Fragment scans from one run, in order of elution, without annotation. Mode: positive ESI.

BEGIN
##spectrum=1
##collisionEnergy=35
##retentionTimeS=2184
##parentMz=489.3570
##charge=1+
mass,Abundance
364.1235,32
408.1863,3
443.0356,18
443.8616,100
END

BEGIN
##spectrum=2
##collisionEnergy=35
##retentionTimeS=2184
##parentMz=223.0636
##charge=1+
mass,Abundance
207.0523,100
209.0866,10
END

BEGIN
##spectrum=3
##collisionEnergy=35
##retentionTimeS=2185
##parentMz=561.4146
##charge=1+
mass,Abundance
332.2780,3
378.3516,3
436.1926,73
436.8798,5
453.0054,4
480.1628,10
515.4084,86
516.1146,100
517.2480,3
518.4073,4
520.1699,2
521.5255,2
525.3549,3
543.6041,13
END

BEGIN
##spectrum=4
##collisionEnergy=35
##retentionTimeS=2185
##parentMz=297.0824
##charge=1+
mass,Abundance
281.1381,100
END

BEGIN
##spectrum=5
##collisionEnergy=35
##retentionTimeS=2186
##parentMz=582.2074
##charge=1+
mass,Abundance
207.1534,2
223.0843,3
281.1857,2
355.2062,15
371.0353,100
518.3621,4
518.9875,8
END

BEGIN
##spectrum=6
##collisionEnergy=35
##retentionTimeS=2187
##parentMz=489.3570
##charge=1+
mass,Abundance
364.2014,30
408.1743,3
442.3785,3
443.1147,15
443.8742,100
END

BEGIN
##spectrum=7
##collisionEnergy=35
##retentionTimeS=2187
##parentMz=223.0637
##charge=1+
mass,Abundance
207.1017,100
209.1671,9
END

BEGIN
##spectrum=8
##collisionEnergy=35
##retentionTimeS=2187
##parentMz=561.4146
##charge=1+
mass,Abundance
338.9061,3
436.3162,75
436.9405,3
453.1096,4
497.9532,7
514.8149,18
515.9179,100
519.8909,4
529.1634,3
543.1852,10
END

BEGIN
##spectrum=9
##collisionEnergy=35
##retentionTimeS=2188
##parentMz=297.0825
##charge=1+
mass,Abundance
279.2947,2
281.0643,100
END

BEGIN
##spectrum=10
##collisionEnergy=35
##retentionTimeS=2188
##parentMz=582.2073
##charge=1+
mass,Abundance
223.0928,2
355.1424,14
371.0529,100
518.9604,10
END

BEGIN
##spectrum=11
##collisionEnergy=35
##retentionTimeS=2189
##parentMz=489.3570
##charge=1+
mass,Abundance
364.1823,35
408.1952,3
443.0848,27
443.8753,100
END

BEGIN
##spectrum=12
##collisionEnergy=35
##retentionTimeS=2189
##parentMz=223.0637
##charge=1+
mass,Abundance
207.1078,100
209.0023,10
END

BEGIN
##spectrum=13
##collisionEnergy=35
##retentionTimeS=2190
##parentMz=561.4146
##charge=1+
mass,Abundance
431.8932,4
436.3859,87
439.3245,4
452.9603,9
475.0231,5
480.1370,4
489.7284,4
513.7419,4
515.2610,45
515.9858,100
519.7881,4
532.7692,4
543.3153,20
545.0691,5
END

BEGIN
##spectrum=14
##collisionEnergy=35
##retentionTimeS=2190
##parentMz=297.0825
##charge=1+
mass,Abundance
279.2739,2
281.0781,100
END

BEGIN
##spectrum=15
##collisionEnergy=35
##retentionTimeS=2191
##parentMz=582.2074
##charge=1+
mass,Abundance
207.0291,2
223.2327,4
281.2432,3
355.1286,15
370.9864,100
518.8565,14
536.2523,2
END

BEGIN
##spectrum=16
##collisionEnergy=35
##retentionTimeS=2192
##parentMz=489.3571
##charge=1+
mass,Abundance
364.1582,29
408.2261,3
442.0846,3
442.8185,5
443.8088,100
END

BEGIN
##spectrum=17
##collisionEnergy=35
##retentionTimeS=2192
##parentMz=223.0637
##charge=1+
mass,Abundance
207.0843,100
209.0983,9
END

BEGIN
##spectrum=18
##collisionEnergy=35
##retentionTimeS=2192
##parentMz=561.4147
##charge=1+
mass,Abundance
268.1065,2
373.2281,2
436.3853,52
453.0232,6
514.9920,13
515.9706,100
520.0356,5
543.1051,13
END

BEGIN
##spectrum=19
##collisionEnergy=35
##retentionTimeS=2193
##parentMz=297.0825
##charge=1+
mass,Abundance
279.1940,2
281.0660,100
END

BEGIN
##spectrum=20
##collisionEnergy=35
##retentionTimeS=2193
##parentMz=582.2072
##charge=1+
mass,Abundance
207.1026,3
223.1893,4
281.0782,2
355.0502,16
370.9417,100
444.9587,2
518.8167,10
END

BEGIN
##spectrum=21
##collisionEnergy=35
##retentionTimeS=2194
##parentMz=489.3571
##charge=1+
mass,Abundance
364.2090,39
408.2684,4
441.8507,3
443.3778,44
444.0002,100
END

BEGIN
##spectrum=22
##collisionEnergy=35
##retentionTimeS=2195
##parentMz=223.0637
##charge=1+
mass,Abundance
207.1183,100
209.0758,9
END

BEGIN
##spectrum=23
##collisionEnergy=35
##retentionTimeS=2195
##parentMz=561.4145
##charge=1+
mass,Abundance
436.2339,70
453.2231,5
514.4960,11
515.3228,21
516.0803,100
517.3792,3
519.6971,6
524.8560,4
525.5068,4
529.2958,2
543.1031,9
544.1489,5
END

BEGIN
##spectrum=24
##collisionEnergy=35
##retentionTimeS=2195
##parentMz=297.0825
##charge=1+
mass,Abundance
281.0940,100
END

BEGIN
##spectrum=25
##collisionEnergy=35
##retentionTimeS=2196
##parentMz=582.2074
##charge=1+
mass,Abundance
207.2021,3
223.0778,4
296.8765,2
355.1982,18
370.9949,100
518.8625,10
END

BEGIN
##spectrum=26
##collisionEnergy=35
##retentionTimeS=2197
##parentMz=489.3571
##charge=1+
mass,Abundance
364.2480,35
408.1577,5
424.9760,2
441.8853,4
443.2857,32
443.9591,100
END

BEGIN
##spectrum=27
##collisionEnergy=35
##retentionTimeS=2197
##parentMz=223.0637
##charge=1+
mass,Abundance
207.0374,100
209.1104,10
END

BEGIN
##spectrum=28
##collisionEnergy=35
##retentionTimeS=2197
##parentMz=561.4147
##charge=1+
mass,Abundance
169.1204,3
356.4312,5
366.1304,4
387.1993,4
436.3405,100
458.6996,3
480.2256,4
498.2226,9
514.8555,22
515.6236,72
516.2250,95
525.1820,6
543.3245,21
552.6268,6
END

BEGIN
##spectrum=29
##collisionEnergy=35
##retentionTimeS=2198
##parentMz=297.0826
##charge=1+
mass,Abundance
279.3043,2
281.1072,100
END

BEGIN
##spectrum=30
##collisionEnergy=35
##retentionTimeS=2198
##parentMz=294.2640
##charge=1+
mass,Abundance
249.1740,100
END

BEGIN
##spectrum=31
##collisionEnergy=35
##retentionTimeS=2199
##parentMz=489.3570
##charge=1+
mass,Abundance
364.1648,31
408.1256,4
442.4204,6
443.2292,18
443.9174,100
END

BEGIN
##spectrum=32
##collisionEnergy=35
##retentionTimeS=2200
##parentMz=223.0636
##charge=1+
mass,Abundance
207.0796,100
209.0395,10
END

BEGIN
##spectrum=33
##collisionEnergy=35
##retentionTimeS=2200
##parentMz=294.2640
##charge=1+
mass,Abundance
249.1127,100
END

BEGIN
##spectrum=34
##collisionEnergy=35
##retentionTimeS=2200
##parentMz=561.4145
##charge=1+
mass,Abundance
224.2264,2
283.6906,4
401.2314,2
418.8041,3
436.3354,46
442.2726,4
453.1348,5
514.9007,22
515.9722,100
525.4494,9
532.4313,2
543.1763,10
543.9383,3
545.0850,7
END

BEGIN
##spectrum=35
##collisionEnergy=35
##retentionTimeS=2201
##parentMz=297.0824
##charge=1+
mass,Abundance
281.1115,100
END

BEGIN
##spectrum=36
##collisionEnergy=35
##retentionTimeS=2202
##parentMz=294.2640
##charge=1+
mass,Abundance
249.1187,100
250.1549,10
275.2014,2
277.3382,5
END

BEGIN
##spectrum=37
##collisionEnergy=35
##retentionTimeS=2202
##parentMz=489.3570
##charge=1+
mass,Abundance
363.7034,7
364.3215,45
426.0081,3
443.1575,26
443.9504,100
471.1861,6
END

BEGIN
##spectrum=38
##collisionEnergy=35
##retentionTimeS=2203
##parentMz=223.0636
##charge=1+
mass,Abundance
207.0514,100
209.0347,10
END

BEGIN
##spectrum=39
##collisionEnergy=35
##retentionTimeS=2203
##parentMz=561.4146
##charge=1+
mass,Abundance
325.3330,3
381.6651,2
436.1666,44
514.8293,9
515.9210,100
516.7460,3
520.3864,2
525.4333,4
543.3606,13
END

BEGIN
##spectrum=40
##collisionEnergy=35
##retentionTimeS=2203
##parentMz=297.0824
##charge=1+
mass,Abundance
279.3881,2
281.0893,100
END

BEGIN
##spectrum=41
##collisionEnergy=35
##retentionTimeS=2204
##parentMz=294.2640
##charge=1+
mass,Abundance
249.0690,100
250.1246,10
277.2654,6
END

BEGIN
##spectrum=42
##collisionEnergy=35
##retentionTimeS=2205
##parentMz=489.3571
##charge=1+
mass,Abundance
364.2281,65
426.1810,3
443.3502,57
444.0180,100
471.2233,9
END

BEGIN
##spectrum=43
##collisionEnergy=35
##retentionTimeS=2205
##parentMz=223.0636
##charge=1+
mass,Abundance
207.0912,100
209.1373,10
END

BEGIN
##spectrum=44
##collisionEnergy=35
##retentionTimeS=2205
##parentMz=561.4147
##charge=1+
mass,Abundance
324.2825,4
373.0480,8
436.2968,54
438.1144,3
466.0934,5
480.1806,3
497.8152,7
515.4720,63
516.1152,100
518.5370,6
520.2385,5
528.9583,3
543.0985,14
543.9232,5
END

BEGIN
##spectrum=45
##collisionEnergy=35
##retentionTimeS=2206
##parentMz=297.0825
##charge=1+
mass,Abundance
281.0528,100
END

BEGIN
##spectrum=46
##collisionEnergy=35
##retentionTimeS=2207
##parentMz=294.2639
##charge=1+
mass,Abundance
249.0559,100
250.1028,9
277.2944,4
END

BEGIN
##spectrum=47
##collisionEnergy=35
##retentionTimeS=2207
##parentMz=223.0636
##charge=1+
mass,Abundance
207.0925,100
209.0547,9
END

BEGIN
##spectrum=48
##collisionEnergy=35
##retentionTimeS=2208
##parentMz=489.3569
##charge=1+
mass,Abundance
364.2810,51
401.1690,3
442.0015,2
443.3605,31
444.0201,100
471.1490,6
END

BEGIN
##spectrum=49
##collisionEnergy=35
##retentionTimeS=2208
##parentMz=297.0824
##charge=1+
mass,Abundance
279.1779,2
281.0999,100
END

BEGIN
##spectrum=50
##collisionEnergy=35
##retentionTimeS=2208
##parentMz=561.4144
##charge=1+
mass,Abundance
392.2899,2
428.8166,2
436.3199,39
489.5369,2
498.1070,7
505.4504,2
515.2670,46
516.1341,100
518.2299,3
518.8430,2
536.2323,3
543.3776,8
END

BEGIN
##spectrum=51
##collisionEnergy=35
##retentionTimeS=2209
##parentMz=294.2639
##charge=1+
mass,Abundance
249.0543,100
250.1205,10
277.2512,7
END

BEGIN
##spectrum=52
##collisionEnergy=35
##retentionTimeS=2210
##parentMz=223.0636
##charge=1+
mass,Abundance
207.0658,100
209.0317,10
END

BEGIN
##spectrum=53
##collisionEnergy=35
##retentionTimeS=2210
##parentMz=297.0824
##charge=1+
mass,Abundance
279.2155,2
281.0945,100
END

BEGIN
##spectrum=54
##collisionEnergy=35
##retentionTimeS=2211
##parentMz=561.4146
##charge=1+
mass,Abundance
310.9459,3
347.0914,3
386.1181,3
436.2148,46
447.4617,2
453.3516,4
498.0931,9
513.9204,2
515.3322,25
516.0829,100
523.3214,2
529.2175,3
542.8433,4
543.9688,3
END

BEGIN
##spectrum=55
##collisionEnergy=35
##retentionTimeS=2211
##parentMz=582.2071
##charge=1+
mass,Abundance
223.0578,5
281.1422,2
355.1635,17
370.4515,10
371.1093,100
518.8743,13
END

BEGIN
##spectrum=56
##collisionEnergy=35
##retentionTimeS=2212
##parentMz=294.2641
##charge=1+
mass,Abundance
249.0542,100
250.1049,13
275.1658,3
277.2667,8
END

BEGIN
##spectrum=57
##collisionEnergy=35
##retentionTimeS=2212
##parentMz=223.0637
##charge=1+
mass,Abundance
207.0910,100
209.0168,9
END

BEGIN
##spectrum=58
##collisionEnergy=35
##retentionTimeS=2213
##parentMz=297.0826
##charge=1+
mass,Abundance
279.3537,2
281.0434,100
END

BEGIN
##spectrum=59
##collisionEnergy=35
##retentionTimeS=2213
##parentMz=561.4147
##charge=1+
mass,Abundance
310.7992,2
339.1790,4
436.2717,31
463.3342,3
498.0637,6
514.6734,11
515.4188,21
516.0283,100
519.5399,4
526.2110,3
533.1323,4
543.2601,9
544.0720,7
546.8398,3
END

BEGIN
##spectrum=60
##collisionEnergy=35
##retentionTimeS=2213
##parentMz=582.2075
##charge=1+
mass,Abundance
223.1074,4
281.0864,3
355.1616,16
370.9448,100
518.3947,3
519.0576,10
END

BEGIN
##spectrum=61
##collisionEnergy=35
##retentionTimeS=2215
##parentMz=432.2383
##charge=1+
mass,Abundance
263.1807,3
267.0430,4
281.1028,8
369.1273,6
387.0985,100
388.1217,9
END

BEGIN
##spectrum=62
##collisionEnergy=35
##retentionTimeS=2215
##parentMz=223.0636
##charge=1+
mass,Abundance
207.0518,100
209.0376,9
END

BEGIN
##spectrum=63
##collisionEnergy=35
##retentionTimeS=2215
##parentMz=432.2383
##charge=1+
mass,Abundance
264.1609,2
267.2451,3
268.1312,2
281.1035,5
282.1240,5
370.2749,7
387.2862,33
388.1372,100
END

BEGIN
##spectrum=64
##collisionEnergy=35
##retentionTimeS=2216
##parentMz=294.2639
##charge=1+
mass,Abundance
249.0820,100
END

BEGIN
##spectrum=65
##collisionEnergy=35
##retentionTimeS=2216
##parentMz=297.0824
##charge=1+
mass,Abundance
281.1159,100
END

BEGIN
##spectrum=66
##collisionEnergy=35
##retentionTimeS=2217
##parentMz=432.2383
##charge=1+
mass,Abundance
263.1334,2
267.0213,4
281.0999,8
369.1724,7
387.1718,100
388.2425,13
END

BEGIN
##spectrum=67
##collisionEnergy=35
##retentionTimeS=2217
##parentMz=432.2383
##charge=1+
mass,Abundance
267.0934,3
268.1870,3
281.1268,5
282.1923,6
370.2168,7
387.2845,32
388.2376,100
END

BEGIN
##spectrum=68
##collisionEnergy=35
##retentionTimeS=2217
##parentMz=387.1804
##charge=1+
mass,Abundance
119.0114,25
127.1383,35
135.1217,9
137.1639,9
145.1241,12
203.1703,3
223.0958,2
233.0964,15
245.0537,8
263.0646,44
265.1181,29
281.0547,100
340.8538,3
369.1624,15
END

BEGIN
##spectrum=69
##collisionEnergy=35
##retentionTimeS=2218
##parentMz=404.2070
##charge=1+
mass,Abundance
341.3125,4
386.4439,17
387.1819,100
END

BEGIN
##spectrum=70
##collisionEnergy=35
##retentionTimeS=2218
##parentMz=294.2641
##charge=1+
mass,Abundance
249.1615,100
END

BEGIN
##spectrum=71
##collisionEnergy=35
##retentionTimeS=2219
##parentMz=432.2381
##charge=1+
mass,Abundance
263.0755,4
266.9654,4
281.1161,9
369.2030,7
387.0958,100
388.2420,16
END

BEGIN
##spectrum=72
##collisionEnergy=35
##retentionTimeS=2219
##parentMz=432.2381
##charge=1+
mass,Abundance
264.1976,2
267.1129,2
268.2221,3
281.0854,6
282.2288,5
370.2682,6
387.2646,33
388.1373,100
END

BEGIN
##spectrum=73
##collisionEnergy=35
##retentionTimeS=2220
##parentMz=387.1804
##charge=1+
mass,Abundance
119.1159,25
127.0471,32
135.0880,4
137.1246,9
145.0823,17
203.1694,5
223.1791,3
233.0856,20
245.1495,11
263.0425,53
265.2729,32
281.0637,100
369.2381,16
END

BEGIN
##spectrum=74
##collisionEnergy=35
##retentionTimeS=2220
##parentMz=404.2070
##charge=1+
mass,Abundance
341.1590,2
386.4447,13
387.1156,100
END

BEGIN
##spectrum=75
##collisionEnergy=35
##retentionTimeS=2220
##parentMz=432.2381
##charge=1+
mass,Abundance
267.1091,2
268.0871,2
269.2360,3
281.0739,2
282.2077,6
283.1829,5
371.2530,7
388.3445,30
389.1188,100
END

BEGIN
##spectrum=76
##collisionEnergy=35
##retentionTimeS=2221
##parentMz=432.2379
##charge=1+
mass,Abundance
263.2037,3
267.0522,4
281.0970,9
369.2222,7
387.1104,100
388.1832,12
END

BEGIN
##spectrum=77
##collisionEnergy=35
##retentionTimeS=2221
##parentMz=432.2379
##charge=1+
mass,Abundance
267.0639,3
268.1951,3
281.1648,7
282.1458,6
370.3558,8
387.4031,34
388.2134,100
END

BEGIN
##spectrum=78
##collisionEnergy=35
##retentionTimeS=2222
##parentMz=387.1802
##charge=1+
mass,Abundance
118.9934,27
127.0918,33
137.0929,8
145.0932,14
203.1213,6
214.9866,2
223.2507,3
233.1360,15
245.1490,12
262.9926,52
265.1827,27
281.1054,100
369.2393,18
END

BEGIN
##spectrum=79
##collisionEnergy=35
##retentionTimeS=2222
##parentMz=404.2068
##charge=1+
mass,Abundance
387.0393,100
END

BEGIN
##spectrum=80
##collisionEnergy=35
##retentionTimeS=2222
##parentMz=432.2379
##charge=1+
mass,Abundance
265.1627,2
267.1310,2
268.0987,3
269.1770,3
282.0721,4
283.1287,6
370.4478,4
371.3020,7
388.3221,38
389.1284,100
END

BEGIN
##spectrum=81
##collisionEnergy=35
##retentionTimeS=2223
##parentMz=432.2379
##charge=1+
mass,Abundance
263.1361,3
267.1350,4
281.0042,9
369.1840,6
387.0791,100
388.2261,18
END

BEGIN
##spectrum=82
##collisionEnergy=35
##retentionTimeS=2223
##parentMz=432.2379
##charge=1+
mass,Abundance
263.1075,3
264.0995,3
267.1297,2
268.2229,4
281.1240,6
282.1522,8
369.3213,2
370.2510,8
387.3769,41
388.1859,100
END

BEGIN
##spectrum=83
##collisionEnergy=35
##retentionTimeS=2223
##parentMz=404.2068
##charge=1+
mass,Abundance
387.1361,100
END

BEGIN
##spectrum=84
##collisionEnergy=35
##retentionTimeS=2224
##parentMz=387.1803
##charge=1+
mass,Abundance
119.0065,23
127.0798,32
137.1401,10
145.0727,11
203.0828,3
223.2735,3
233.0274,15
245.1089,11
263.1162,48
265.1252,30
281.0782,100
369.2753,13
END

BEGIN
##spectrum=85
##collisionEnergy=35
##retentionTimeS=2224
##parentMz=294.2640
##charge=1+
mass,Abundance
173.1052,3
249.1048,100
END

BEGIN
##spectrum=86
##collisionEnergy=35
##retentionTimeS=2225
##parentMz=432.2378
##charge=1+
mass,Abundance
263.1596,2
267.0380,5
281.1720,8
369.0953,7
387.1192,100
388.1604,17
END

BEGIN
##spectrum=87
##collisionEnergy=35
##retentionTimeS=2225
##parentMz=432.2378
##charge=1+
mass,Abundance
263.1521,2
267.0811,3
268.1071,3
281.1559,6
282.1771,5
369.2080,2
370.2839,6
387.1325,32
388.1679,100
END

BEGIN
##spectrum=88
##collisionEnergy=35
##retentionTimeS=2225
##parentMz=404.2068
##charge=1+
mass,Abundance
386.4659,15
387.0689,100
END

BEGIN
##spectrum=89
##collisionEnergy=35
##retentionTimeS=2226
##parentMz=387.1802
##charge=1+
mass,Abundance
119.0508,28
127.0522,35
145.0875,13
203.0395,6
223.2368,3
233.1498,21
245.1312,13
263.0331,50
265.1913,31
281.0702,100
283.0231,3
369.2658,14
END

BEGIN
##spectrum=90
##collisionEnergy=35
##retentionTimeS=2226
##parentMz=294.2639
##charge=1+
mass,Abundance
173.1623,3
249.0737,100
END

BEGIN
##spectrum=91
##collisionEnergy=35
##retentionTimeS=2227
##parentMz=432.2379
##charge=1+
mass,Abundance
263.1440,3
267.1089,4
281.0809,8
369.1913,6
387.1223,100
388.1963,13
END

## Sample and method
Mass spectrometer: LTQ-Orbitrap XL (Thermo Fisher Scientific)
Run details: blank or medium control
Project: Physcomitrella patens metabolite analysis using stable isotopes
